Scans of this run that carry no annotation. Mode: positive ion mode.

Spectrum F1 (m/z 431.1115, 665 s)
strong (>30%): 195.035 237.083
medium (5-30%): 116.968 431.114
weak (<5%): 134.978

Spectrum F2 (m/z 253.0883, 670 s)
strong (>30%): 59.063 116.968 195.036
medium (5-30%): 134.978 253.090
weak (<5%): 88.937 152.989

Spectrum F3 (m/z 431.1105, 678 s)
strong (>30%): 195.037 237.083
medium (5-30%): 116.968 431.108
weak (<5%): 134.978

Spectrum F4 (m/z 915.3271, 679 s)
strong (>30%): 915.329
medium (5-30%): 610.874 611.877 612.888 613.891
weak (<5%): 609.867 614.894

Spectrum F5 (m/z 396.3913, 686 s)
strong (>30%): 59.062 149.024 379.217 396.391
medium (5-30%): 101.059 113.129 115.074 261.148 325.242 355.144 361.201 361.244 379.242 379.259 379.367
weak (<5%): 57.069 57.076 71.085 85.067 149.051 195.025 215.200 239.144 267.093 277.031 295.203 379.323

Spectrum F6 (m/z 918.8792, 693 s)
strong (>30%): 613.892 619.600 645.617 918.874
medium (5-30%): 612.885 614.896 621.614 647.630
weak (<5%): 575.503 577.519 603.530 673.650 901.848

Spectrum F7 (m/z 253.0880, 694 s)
strong (>30%): 59.063 116.968 195.036
medium (5-30%): 134.978 253.090
weak (<5%): 88.937 152.989

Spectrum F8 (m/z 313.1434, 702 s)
strong (>30%): 91.055 149.023 313.144
medium (5-30%): 105.029 205.084 226.988 252.974 269.027 296.197
weak (<5%): 59.063 65.040 81.077 119.086 121.030 133.104 144.985 161.129 187.037 222.118 239.073 268.965 269.041 295.202 295.229

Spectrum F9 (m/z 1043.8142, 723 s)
strong (>30%): 195.036 1043.817
weak (<5%): 116.967 744.698 746.713 1026.057

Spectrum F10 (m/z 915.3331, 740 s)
strong (>30%): 611.879 915.336
medium (5-30%): 610.873 612.883 613.888
weak (<5%): 609.864 614.888

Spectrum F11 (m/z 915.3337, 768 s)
strong (>30%): 611.879 915.334
medium (5-30%): 610.871 612.883 613.895
weak (<5%): 609.865

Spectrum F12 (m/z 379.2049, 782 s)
strong (>30%): 217.017 326.233 362.254
medium (5-30%): 215.179 233.190 251.201 280.226 308.222 344.243
weak (<5%): 76.040 81.070 95.086 109.101 121.101 123.116 149.023 149.132 185.115 195.036 269.206 275.072 318.969

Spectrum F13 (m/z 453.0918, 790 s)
strong (>30%): 259.064 453.093
medium (5-30%): 217.018

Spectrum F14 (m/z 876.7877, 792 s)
strong (>30%): 577.517 603.533 876.798
weak (<5%): 575.504 576.515 578.527 579.531 602.529 605.544 859.775

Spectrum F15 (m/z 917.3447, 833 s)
strong (>30%): 612.884 917.344
medium (5-30%): 611.874 613.890
weak (<5%): 614.890

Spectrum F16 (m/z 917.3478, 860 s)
strong (>30%): 612.887 613.893 917.346
medium (5-30%): 611.873
weak (<5%): 614.889

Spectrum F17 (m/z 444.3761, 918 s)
strong (>30%): 59.062 315.178 384.244 427.305
medium (5-30%): 165.089 185.114 203.131 209.120 217.025 250.177 250.205 261.028 277.221 297.252 315.195 339.931 347.314 348.903 362.194 384.007 384.192 384.344 386.228 406.215 408.086 409.173 409.311 409.363 426.313 427.222 427.252 427.351 427.374
weak (<5%): 89.059 195.044

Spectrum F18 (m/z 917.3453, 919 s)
strong (>30%): 612.885 917.346
medium (5-30%): 611.877 613.891 614.891
weak (<5%): 613.930

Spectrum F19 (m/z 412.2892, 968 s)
strong (>30%): 217.018 218.021
medium (5-30%): 232.983 293.004 311.014 352.040 371.160 395.266
weak (<5%): 87.045 100.113 203.123 235.030 250.995 310.985 337.234 395.391

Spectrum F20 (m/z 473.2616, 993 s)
strong (>30%): 195.036 237.083 473.261
medium (5-30%): 59.063 116.968 279.095
weak (<5%): 134.980 388.211

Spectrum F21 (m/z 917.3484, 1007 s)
strong (>30%): 612.883 613.891 917.345
medium (5-30%): 611.878
weak (<5%): 614.888

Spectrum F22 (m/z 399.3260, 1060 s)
strong (>30%): 399.326
medium (5-30%): 59.062 173.095 199.073 217.018 256.968 299.161 338.963 381.316
weak (<5%): 57.074 83.091 121.104 123.117 133.101 145.100 147.076 155.085 175.113 185.131 187.114 195.035 227.141 234.907 269.194 274.980 296.299 339.074 339.147 353.329 356.968 363.307 382.370

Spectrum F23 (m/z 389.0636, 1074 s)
strong (>30%): 195.036
medium (5-30%): 116.968 371.055 389.065
weak (<5%): 134.978

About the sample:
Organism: Homo sapiens
Run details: material: serum; clinical group: no significant arthralgia, stayed on therapy; treatment: before aromatase inhibitor therapy; time: baseline; method: positive mode
Project: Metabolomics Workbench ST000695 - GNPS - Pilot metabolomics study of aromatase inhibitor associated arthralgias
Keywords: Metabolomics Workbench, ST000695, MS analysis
